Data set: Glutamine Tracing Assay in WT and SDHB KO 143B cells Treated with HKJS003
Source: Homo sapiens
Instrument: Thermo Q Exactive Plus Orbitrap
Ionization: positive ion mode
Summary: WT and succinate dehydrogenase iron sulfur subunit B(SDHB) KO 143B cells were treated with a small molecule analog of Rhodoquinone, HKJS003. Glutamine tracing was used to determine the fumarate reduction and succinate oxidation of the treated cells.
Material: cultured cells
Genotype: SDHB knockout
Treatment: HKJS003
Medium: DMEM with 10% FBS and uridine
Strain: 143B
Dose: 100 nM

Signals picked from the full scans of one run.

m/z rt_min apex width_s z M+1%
150.027 15.86 3.2e4 58 - -
111.081 15.86 3.1e4 30 - -
157.086 15.86 3.0e4 32 - -
169.086 15.86 2.6e4 16 - -
475.957 15.89 4.0e4 62 - -
194.154 15.89 3.4e4 17 - -
436.342 15.89 3.1e4 28 - -
103.051 15.89 3.0e4 39 - -
213.185 15.91 2.8e4 17 - -
172.112 15.91 2.6e4 52 - -
400.244 15.91 2.5e4 12 - -
211.200 15.93 3.1e4 10 - -
173.129 15.93 2.9e4 30 - -
175.090 15.93 2.7e4 15 - -
125.071 15.96 3.0e5 158 - -
144.158 15.98 2.9e4 16 - -
91.055 16.01 6.6e4 12 - -
222.962 16.01 3.0e4 10 - -
107.086 16.03 3.7e4 189 - -
205.004 16.03 2.7e4 16 - -
158.922 16.06 2.9e4 25 - -
248.237 16.06 2.7e4 15 - -
116.053 16.06 2.6e4 17 - -
118.091 16.08 5.6e4 44 - -
130.164 16.08 4.9e4 20 - -
118.083 16.08 4.8e4 13 - -
130.155 16.08 4.2e4 17 - -
105.070 16.08 2.5e4 13 - -
169.123 16.10 2.9e4 30 - -
394.353 16.10 2.8e4 23 - -
154.098 16.10 2.6e4 32 - -
399.014 16.13 3.6e4 57 - -
686.202 16.13 3.3e4 30 - -
213.112 16.13 3.0e4 15 - -
193.123 16.15 4.0e4 94 - -
75.064 16.15 3.2e4 7 - -
105.050 16.15 3.0e4 12 - -
161.096 16.18 2.7e4 16 - -
192.175 16.20 3.0e4 25 - -
237.185 16.23 3.3e4 16 - -
313.176 16.23 2.7e4 20 - -
123.092 16.25 2.8e4 38 - -
138.055 16.27 3.4e4 45 - -
239.164 16.27 2.6e4 19 - -
436.342 16.30 2.7e4 9 - -
